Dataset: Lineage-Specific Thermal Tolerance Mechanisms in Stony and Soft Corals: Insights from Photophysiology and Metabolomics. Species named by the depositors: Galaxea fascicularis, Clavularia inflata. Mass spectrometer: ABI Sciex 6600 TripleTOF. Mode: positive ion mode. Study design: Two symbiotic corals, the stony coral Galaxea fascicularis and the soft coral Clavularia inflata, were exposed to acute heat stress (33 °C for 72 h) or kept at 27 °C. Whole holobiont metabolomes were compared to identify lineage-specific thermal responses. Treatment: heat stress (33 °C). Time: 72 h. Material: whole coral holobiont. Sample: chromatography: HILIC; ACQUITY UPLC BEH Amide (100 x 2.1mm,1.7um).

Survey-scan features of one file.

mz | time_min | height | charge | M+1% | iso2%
593.456 | 0.83 | 2.5e6 | - | - | -
339.290 | 0.83 | 2.3e6 | - | - | -
615.497 | 0.83 | 1.7e6 | - | - | -
133.076 | 0.83 | 1.7e6 | - | - | -
493.279 | 0.83 | 1.6e6 | - | - | -
110.097 | 0.83 | 1.5e6 | - | - | -
551.373 | 0.83 | 1.3e6 | - | - | -
165.102 | 0.83 | 1.1e6 | - | - | -
179.093 | 0.83 | 1.0e6 | - | - | -
445.334 | 0.83 | 1.0e6 | - | - | -
229.159 | 0.83 | 9.1e5 | - | - | -
793.485 | 0.84 | 9.5e6 | 1 | 48 | -
313.274 | 0.84 | 7.8e6 | - | - | -
319.227 | 0.84 | 6.3e6 | 1 | 35 | -
309.243 | 0.84 | 3.9e6 | - | - | -
311.258 | 0.84 | 3.8e6 | - | - | -
585.452 | 0.84 | 3.8e6 | - | - | -
87.391 | 0.84 | 3.4e6 | - | - | -
809.456 | 0.84 | 2.4e6 | - | - | -
261.221 | 0.84 | 2.0e6 | - | - | -
341.210 | 0.84 | 1.8e6 | - | - | -
115.054 | 0.84 | 1.4e6 | - | - | -
811.481 | 0.84 | 1.2e6 | - | - | -
426.322 | 0.85 | 3.2e6 | - | - | -
405.336 | 0.85 | 2.6e6 | - | - | -
190.109 | 0.85 | 1.8e6 | - | - | -
201.127 | 0.85 | 9.9e5 | - | - | -
510.379 | 0.87 | 9.5e6 | 1 | 44 | -
332.258 | 0.87 | 7.9e6 | - | - | -
362.326 | 0.87 | 7.3e6 | 1 | 25 | -
160.097 | 0.87 | 6.9e6 | - | - | -
409.331 | 0.87 | 5.0e6 | - | - | -
428.337 | 0.87 | 3.8e6 | - | - | -
277.216 | 0.87 | 3.8e6 | - | - | -
423.309 | 0.87 | 2.6e6 | - | - | -
603.405 | 0.87 | 2.4e6 | - | - | -
474.358 | 0.87 | 1.7e6 | - | - | -
593.276 | 0.87 | 1.1e6 | - | - | -
392.243 | 0.88 | 9.2e6 | 1 | 22 | -
375.289 | 0.88 | 4.8e6 | - | - | -
